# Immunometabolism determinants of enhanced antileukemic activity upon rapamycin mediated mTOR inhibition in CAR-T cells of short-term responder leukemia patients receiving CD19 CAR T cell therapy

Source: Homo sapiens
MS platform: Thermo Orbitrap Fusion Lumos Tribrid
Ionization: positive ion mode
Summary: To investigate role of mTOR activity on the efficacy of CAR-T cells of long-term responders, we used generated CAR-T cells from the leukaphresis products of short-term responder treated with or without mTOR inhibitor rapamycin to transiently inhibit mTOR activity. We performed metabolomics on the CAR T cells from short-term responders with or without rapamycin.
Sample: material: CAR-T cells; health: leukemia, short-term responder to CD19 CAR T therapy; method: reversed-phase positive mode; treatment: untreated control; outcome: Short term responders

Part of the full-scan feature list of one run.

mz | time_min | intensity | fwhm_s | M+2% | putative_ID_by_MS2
138.091 | 15.37 | 2.0e7 | 38 | - | C8H12NO+
482.405 | 15.37 | 1.5e7 | 6 | - |
438.379 | 15.37 | 1.2e7 | 6 | - | C23H52NO6+
394.353 | 15.38 | 5.5e6 | 6 | - | C21H48NO5+
379.321 | 15.40 | 2.2e6 | 10 | - |
522.597 | 15.42 | 2.4e6 | 5 | - |
141.959 | 15.46 | 2.3e6 | 97 | - |
853.249 | 15.46 | 4.4e6 | 12 | - |
851.251 | 15.47 | 9.6e6 | 13 | - |
139.988 | 15.48 | 5.6e6 | 33 | - |
398.363 | 15.48 | 2.2e6 | 7 | - |
381.336 | 15.49 | 6.0e6 | 5 | - | C24H45O3+
630.174 | 15.49 | 2.1e6 | 4 | - |
111.020 | 15.50 | 1.3e7 | 35 | - |
850.251 | 15.50 | 1.3e7 | 13 | - |
100.510 | 15.50 | 3.3e6 | 103 | - |
110.020 | 15.50 | 2.6e6 | 98 | - |
426.394 | 15.50 | 2.4e6 | 7 | - |
363.326 | 15.50 | 2.2e6 | 5 | - |
852.249 | 15.51 | 9.2e6 | 13 | - |
112.018 | 15.51 | 5.2e6 | 29 | - |
683.347 | 15.51 | 3.4e6 | 4 | - |
700.374 | 15.51 | 2.3e6 | 4 | - |
728.405 | 15.51 | 1.9e6 | 4 | - |
139.075 | 15.57 | 2.8e6 | 160 | - | C8H11O2+
137.096 | 15.58 | 3.9e6 | 151 | - | C9H13O+
141.983 | 15.58 | 2.6e6 | 46 | - |
144.982 | 15.60 | 8.1e7 | 35 | 44 |
270.279 | 15.60 | 8.1e6 | 5 | - | C17H36NO+
182.985 | 15.60 | 3.1e6 | 99 | - |
103.955 | 15.60 | 2.7e6 | 23 | - |
377.229 | 15.60 | 2.2e6 | 4 | - |
256.264 | 15.61 | 7.8e6 | 5 | - | C16H34NO+
184.986 | 15.63 | 5.0e6 | 82 | - |
123.080 | 15.63 | 1.3e7 | 24 | - | C8H11O+
139.988 | 15.63 | 6.2e6 | 28 | - |
1000.287 | 15.64 | 3.4e6 | 24 | - |
628.500 | 15.64 | 2.5e6 | 7 | - |
584.474 | 15.65 | 3.8e6 | 6 | - |
183.102 | 15.65 | 2.4e6 | 149 | - |
